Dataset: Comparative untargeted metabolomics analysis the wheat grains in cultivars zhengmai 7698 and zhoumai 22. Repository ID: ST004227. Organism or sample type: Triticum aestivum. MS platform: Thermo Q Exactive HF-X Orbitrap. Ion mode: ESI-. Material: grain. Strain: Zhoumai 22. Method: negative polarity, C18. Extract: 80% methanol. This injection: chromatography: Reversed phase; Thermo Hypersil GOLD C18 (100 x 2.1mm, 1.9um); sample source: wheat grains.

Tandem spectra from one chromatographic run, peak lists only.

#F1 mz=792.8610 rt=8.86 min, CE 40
300.982 <100>
86.087 <25>
347.758 <25>
122.077 <24>
114.894 <22>

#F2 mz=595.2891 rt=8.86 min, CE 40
595.289 <100>
152.995 <81>
279.233 <57>
78.958 <35>
300.982 <21>
241.015 <19>
96.969 <9>
223.003 <8>
315.051 <7>
112.985 <6>
452.420 <4>

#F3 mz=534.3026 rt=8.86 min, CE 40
312.290 <100>
301.001 <50>
279.237 <43>
476.281 <26>
107.890 <15>
269.030 <15>
56.031 <15>
147.046 <14>
78.959 <14>
62.074 <13>

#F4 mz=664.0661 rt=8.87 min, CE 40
664.067 <100>
301.009 <56>
300.967 <48>
184.041 <23>
493.729 <21>
50.027 <16>

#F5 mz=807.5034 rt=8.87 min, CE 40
215.274 <100>
300.981 <66>
78.958 <32>
579.828 <25>
665.664 <24>
109.023 <24>
593.870 <24>
582.000 <23>
544.083 <22>

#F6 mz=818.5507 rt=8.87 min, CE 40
300.975 <100>
301.017 <45>
62.464 <40>
85.481 <23>
62.467 <22>
145.554 <22>
107.427 <21>
154.689 <20>

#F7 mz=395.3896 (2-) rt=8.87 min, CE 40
395.389 <100>
146.938 <36>
190.928 <25>
102.948 <25>
214.762 <17>
214.801 <15>
152.996 <9>
221.748 <8>
221.725 <8>
374.990 <6>
174.958 <6>
301.008 <6>
314.987 <5>
214.836 <5>
72.234 <4>
161.253 <4>
258.918 <4>
212.728 <4>
143.191 <4>
354.998 <4>
222.859 <4>
70.276 <4>

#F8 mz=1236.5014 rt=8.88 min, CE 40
213.855 <100>
301.001 <27>
300.964 <12>
112.984 <10>
777.940 <8>
124.027 <6>

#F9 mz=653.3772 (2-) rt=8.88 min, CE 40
255.233 <100>
397.137 <100>
217.640 <87>
415.145 <43>
257.155 <36>
300.986 <28>
235.082 <24>
113.024 <23>
277.181 <15>
430.187 <14>
339.229 <13>
511.343 <13>
101.023 <13>
114.627 <12>

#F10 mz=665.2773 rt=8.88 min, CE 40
214.013 <100>
300.973 <13>
301.013 <9>
213.992 <8>
592.281 <7>
246.125 <6>
181.945 <5>
85.097 <5>

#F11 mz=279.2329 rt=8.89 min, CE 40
279.233 <100>
59.013 <1>

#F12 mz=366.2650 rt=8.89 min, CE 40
366.268 <100>
74.024 <47>
298.247 <24>
336.255 <24>
301.005 <19>
318.248 <18>
104.035 <15>
304.269 <14>
60.992 <5>
137.153 <4>
123.165 <4>

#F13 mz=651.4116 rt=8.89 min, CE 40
300.984 <100>
174.958 <22>
146.961 <13>
579.538 <13>
228.043 <11>
242.946 <11>
225.760 <11>
299.959 <10>
90.090 <10>
193.022 <10>
356.242 <10>
189.110 <10>

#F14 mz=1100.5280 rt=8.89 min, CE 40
215.236 <100>
215.263 <38>
300.985 <32>
112.986 <18>
768.737 <12>
201.063 <11>
91.092 <10>

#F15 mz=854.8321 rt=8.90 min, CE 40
213.840 <100>
300.978 <26>
213.866 <23>
154.968 <7>
126.874 <7>

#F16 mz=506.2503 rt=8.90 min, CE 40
279.233 <100>
241.217 <62>
438.262 <52>
78.958 <40>
301.012 <28>
300.968 <25>
281.247 <23>
280.240 <22>
152.996 <16>
278.224 <10>
196.040 <8>
140.012 <7>
152.983 <6>

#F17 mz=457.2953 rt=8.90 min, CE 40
300.990 <100>
413.313 <55>
179.072 <20>
395.297 <19>
59.013 <18>
138.074 <15>
260.938 <15>
123.017 <15>
79.062 <14>

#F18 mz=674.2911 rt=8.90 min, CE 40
301.013 <100>
300.970 <94>
62.558 <57>
135.566 <25>
220.855 <23>
98.396 <23>
300.574 <22>
54.311 <21>

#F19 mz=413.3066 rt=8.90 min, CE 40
413.308 <100>
395.301 <13>
300.980 <13>
221.742 <11>
373.002 <10>
315.240 <9>
122.037 <8>
352.988 <8>
263.934 <7>
112.985 <7>
151.078 <7>
82.027 <6>
134.066 <6>

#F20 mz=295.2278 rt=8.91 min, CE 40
158.978 <100>
295.228 <78>
130.983 <54>
114.988 <17>
226.967 <16>
59.013 <13>
102.989 <10>
277.220 <6>
254.988 <5>
274.995 <5>
178.994 <4>
226.992 <4>
214.995 <4>
195.140 <3>
228.992 <3>
140.997 <3>
266.990 <3>

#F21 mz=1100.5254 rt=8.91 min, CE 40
213.848 <100>
300.968 <13>
301.011 <13>
112.986 <9>

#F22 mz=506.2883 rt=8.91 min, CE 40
279.233 <100>
506.294 <88>
241.217 <44>
280.237 <42>
281.241 <40>
214.918 <36>
214.891 <31>
438.263 <28>
78.958 <24>
300.984 <17>
152.996 <8>
256.239 <8>
462.243 <7>
175.052 <7>
92.032 <6>
451.512 <5>
54.942 <5>
199.251 <5>
252.180 <5>
280.269 <5>

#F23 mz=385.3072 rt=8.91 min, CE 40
112.984 <100>
248.960 <16>
180.972 <16>
385.308 <4>

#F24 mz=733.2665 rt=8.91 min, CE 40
213.855 <100>
300.975 <18>
213.834 <9>
373.453 <6>
381.331 <6>
164.872 <6>
639.740 <6>
715.380 <6>
547.287 <6>
667.574 <5>
260.885 <5>
342.343 <5>

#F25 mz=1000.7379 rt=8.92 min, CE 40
279.233 <100>
1000.740 <60>
301.004 <38>
78.958 <18>
711.168 <11>
744.632 <6>
106.897 <5>
133.098 <5>
108.879 <5>
407.234 <5>
249.132 <5>
300.099 <5>

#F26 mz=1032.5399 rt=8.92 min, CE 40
301.008 <100>
300.966 <35>
112.985 <30>
711.217 <27>
828.330 <18>

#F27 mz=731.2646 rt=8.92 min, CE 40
301.009 <100>
300.967 <60>
710.105 <57>
90.109 <23>
427.502 <23>
386.794 <21>
245.219 <20>

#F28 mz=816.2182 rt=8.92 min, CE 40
213.766 <100>
300.971 <11>
301.012 <9>
280.837 <6>
685.584 <6>
171.144 <6>
222.982 <5>

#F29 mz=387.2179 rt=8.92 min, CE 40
372.194 <100>
387.222 <91>
112.985 <87>
191.073 <57>
217.053 <42>
114.990 <42>
369.214 <29>
300.978 <24>
136.017 <18>
346.995 <15>
366.999 <14>
250.966 <14>
240.990 <14>
223.001 <13>
173.061 <12>
326.990 <12>
328.210 <11>
149.009 <9>

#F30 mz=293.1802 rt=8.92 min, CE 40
293.183 <100>
96.959 <67>
89.023 <36>
217.245 <22>
157.011 <21>
225.186 <15>
252.992 <9>
272.999 <7>
92.995 <4>
195.941 <4>
113.097 <4>
115.005 <3>
61.935 <3>

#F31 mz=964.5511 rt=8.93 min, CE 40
300.997 <100>
112.985 <40>
711.282 <37>
238.895 <20>
429.442 <20>
186.880 <19>
378.284 <19>
66.902 <19>

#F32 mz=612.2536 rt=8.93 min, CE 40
476.278 <100>
279.233 <85>
301.008 <27>
544.274 <21>
78.958 <13>
300.966 <11>
196.040 <10>
140.012 <10>
145.978 <7>

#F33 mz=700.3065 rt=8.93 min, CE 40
112.984 <100>
300.994 <84>
180.974 <18>
632.151 <16>
86.947 <16>
370.389 <14>
368.910 <14>
342.397 <13>

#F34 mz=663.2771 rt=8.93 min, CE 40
301.004 <100>
595.289 <96>
279.237 <44>
152.996 <43>
300.962 <36>
78.958 <29>
566.551 <20>
611.746 <20>
558.480 <18>
330.909 <18>
212.790 <17>
455.799 <17>

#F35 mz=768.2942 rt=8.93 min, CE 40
281.249 <100>
279.233 <85>
78.958 <15>
300.993 <14>
112.985 <4>
168.044 <4>

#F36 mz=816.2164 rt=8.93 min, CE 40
301.004 <100>
710.780 <25>
520.328 <17>
619.082 <16>
710.658 <16>
483.797 <15>
95.019 <14>
83.998 <13>
108.844 <11>

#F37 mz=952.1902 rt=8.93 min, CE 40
214.950 <100>
300.985 <28>
901.391 <10>
930.844 <9>
623.829 <9>
467.382 <9>
181.138 <8>
108.137 <8>
231.750 <8>

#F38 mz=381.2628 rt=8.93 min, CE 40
313.275 <100>
381.264 <37>
214.937 <17>
340.992 <10>
146.962 <7>
214.972 <7>
221.754 <5>
78.958 <4>
300.990 <4>
176.962 <4>
174.957 <4>
250.856 <4>

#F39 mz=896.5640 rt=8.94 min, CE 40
300.984 <100>
112.986 <52>
711.457 <25>
445.981 <17>
454.841 <16>
228.930 <15>
112.105 <15>
96.900 <15>
137.906 <14>

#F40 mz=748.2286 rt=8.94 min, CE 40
300.987 <100>
279.237 <48>
255.237 <39>
281.252 <32>
711.325 <32>
112.985 <26>
476.279 <16>
280.239 <15>
544.273 <13>
86.975 <13>
60.052 <12>

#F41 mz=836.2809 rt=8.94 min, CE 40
300.982 <100>
711.547 <31>
112.985 <20>
273.958 <13>

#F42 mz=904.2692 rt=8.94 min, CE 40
301.007 <100>
300.965 <31>
711.446 <29>
112.985 <20>
765.789 <17>
531.225 <17>

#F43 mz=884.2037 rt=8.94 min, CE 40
301.010 <100>
221.742 <74>
300.958 <55>
471.687 <42>
223.227 <34>
64.995 <32>

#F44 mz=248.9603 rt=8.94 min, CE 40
112.985 <100>
180.973 <3>

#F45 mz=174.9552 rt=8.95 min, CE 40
146.960 <100>
118.965 <30>
174.955 <17>
160.976 <5>

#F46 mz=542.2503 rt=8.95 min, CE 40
152.995 <100>
542.250 <88>
78.958 <60>
300.990 <16>
455.225 <7>
279.236 <7>
280.024 <6>
262.011 <5>
192.990 <5>
322.901 <4>
323.982 <3>
327.875 <3>
194.869 <3>

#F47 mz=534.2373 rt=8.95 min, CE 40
279.233 <100>
476.279 <74>
534.236 <48>
312.291 <39>
214.779 <23>
78.958 <21>
214.752 <21>
300.989 <13>
196.040 <12>
140.012 <6>
465.728 <4>
283.144 <3>
136.822 <3>

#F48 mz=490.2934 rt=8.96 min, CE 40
279.233 <100>
490.296 <69>
213.954 <29>
213.916 <20>
300.996 <18>
78.959 <16>
210.055 <10>
213.890 <7>
213.986 <5>
159.064 <5>
214.013 <5>
154.029 <5>
78.978 <4>
213.830 <4>
205.802 <4>
296.825 <4>
58.914 <3>

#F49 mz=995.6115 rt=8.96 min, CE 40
279.233 <100>
476.278 <96>
300.970 <16>
78.958 <14>
301.013 <13>
196.039 <10>
710.832 <8>
140.012 <6>
405.905 <3>
938.139 <3>
123.971 <3>

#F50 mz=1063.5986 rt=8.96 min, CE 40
279.233 <100>
300.972 <95>
476.280 <88>
301.015 <54>
711.093 <45>
544.272 <23>
78.959 <23>
599.030 <15>
377.844 <15>
431.013 <15>
384.913 <14>

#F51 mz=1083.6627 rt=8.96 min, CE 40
301.007 <100>
504.312 <54>
279.236 <49>
300.963 <33>
713.391 <22>
297.697 <12>
573.442 <12>
809.704 <12>
223.062 <11>
284.975 <10>
152.124 <10>

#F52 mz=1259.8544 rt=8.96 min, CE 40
279.233 <100>
476.278 <98>
214.261 <17>
301.009 <15>
196.037 <8>
478.684 <7>
709.967 <6>
312.775 <5>
110.011 <5>
101.925 <5>

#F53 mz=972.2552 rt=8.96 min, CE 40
300.997 <100>
711.763 <29>
112.985 <23>
394.782 <10>
112.870 <10>
248.961 <9>
569.102 <9>
86.915 <8>

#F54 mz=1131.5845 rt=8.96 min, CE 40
279.234 <100>
300.988 <93>
476.288 <64>
544.276 <48>
712.008 <27>
78.959 <27>
301.048 <21>
221.752 <19>
742.885 <18>
196.041 <17>
171.052 <16>

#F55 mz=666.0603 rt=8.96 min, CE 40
666.060 <100>
184.039 <27>
215.755 <9>
221.061 <5>
249.057 <5>
99.925 <5>
300.976 <4>
301.009 <4>
179.010 <3>
515.043 <3>
358.997 <3>
248.050 <3>
110.904 <2>
74.006 <2>

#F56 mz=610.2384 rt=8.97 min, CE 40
152.995 <100>
542.251 <77>
110.975 <75>
78.958 <59>
301.009 <31>
610.246 <28>
279.236 <16>
300.966 <16>
476.286 <11>
262.012 <10>
591.958 <9>
205.986 <8>
163.156 <7>
106.893 <7>
91.868 <6>

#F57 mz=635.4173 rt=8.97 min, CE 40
213.598 <100>
300.995 <27>
62.454 <11>
56.093 <5>
301.276 <5>
213.719 <5>
146.329 <5>
126.563 <5>
50.568 <5>

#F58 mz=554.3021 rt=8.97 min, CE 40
279.233 <100>
504.310 <61>
300.994 <47>
535.956 <5>
78.958 <4>
152.997 <4>
304.677 <4>
301.026 <4>
80.089 <4>

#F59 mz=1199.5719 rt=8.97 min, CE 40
300.987 <100>
214.043 <71>
214.063 <54>
279.232 <50>
214.021 <32>
544.270 <22>
712.717 <20>
301.031 <18>
476.282 <17>
214.086 <17>
300.937 <15>
1155.617 <12>
214.142 <12>
214.166 <11>
875.794 <11>
527.855 <11>
301.085 <9>

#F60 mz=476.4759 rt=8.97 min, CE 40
279.233 <100>
78.958 <21>
196.037 <11>
140.011 <4>
152.995 <4>
